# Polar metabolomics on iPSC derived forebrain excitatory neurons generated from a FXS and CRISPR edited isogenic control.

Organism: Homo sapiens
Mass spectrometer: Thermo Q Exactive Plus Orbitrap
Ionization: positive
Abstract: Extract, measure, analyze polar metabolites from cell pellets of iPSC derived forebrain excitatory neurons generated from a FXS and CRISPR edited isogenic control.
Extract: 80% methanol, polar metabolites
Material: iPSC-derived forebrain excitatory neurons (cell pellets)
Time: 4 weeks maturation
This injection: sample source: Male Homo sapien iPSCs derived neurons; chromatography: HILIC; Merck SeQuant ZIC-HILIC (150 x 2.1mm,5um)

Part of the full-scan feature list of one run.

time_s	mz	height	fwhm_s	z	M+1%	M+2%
497	86.097	1.5e6	14	-	-	-
499	129.066	2.7e6	16	1	6	-
499	123.055	1.1e6	6	-	-	-
499	90.092	8.3e5	32	-	-	-
500	84.045	1.2e7	6	1	6	-
500	133.074	1.6e6	7	-	-	-
501	101.071	1.7e6	7	1	6	-
501	191.040	1.0e6	22	1	7	-
501	134.081	5.6e5	7	-	-	-
503	74.097	5.1e6	23	-	-	-
503	88.076	2.8e6	13	-	-	-
503	147.069	5.3e5	13	-	-	-
504	131.118	1.1e6	22	-	-	-
504	136.062	1.0e6	16	-	-	-
504	130.159	7.6e5	62	-	-	-
504	83.061	6.7e5	20	-	-	-
504	147.072	6.7e5	9	-	-	-
506	171.076	3.1e6	14	1	8	-
506	116.071	2.5e6	14	-	-	-
506	332.562	5.4e5	13	2	26	-
507	130.050	1.2e8	14	1	0	1
507	147.076	1.2e8	14	1	6	1
507	84.045	2.8e7	13	1	5	-
507	169.058	7.9e6	17	1	5	1
507	131.053	6.7e6	10	1	11	5
507	123.056	2.7e6	14	1	8	-
507	101.071	2.6e6	10	1	4	-
507	664.116	2.4e6	13	1	23	6
507	146.093	9.5e5	9	-	-	-
507	152.032	9.3e5	16	1	12	-
509	151.048	1.5e6	16	1	7	-
509	148.073	9.4e5	14	1	7	-
510	110.072	3.1e6	13	-	-	-
510	102.055	9.6e5	12	-	-	-
510	130.045	8.1e5	13	-	-	-
512	83.061	7.1e5	6	-	-	-
513	129.066	2.2e6	22	-	-	-
513	136.062	1.7e6	17	-	-	-
514	74.097	4.6e6	12	-	-	-
514	365.105	3.6e6	17	1	13	3
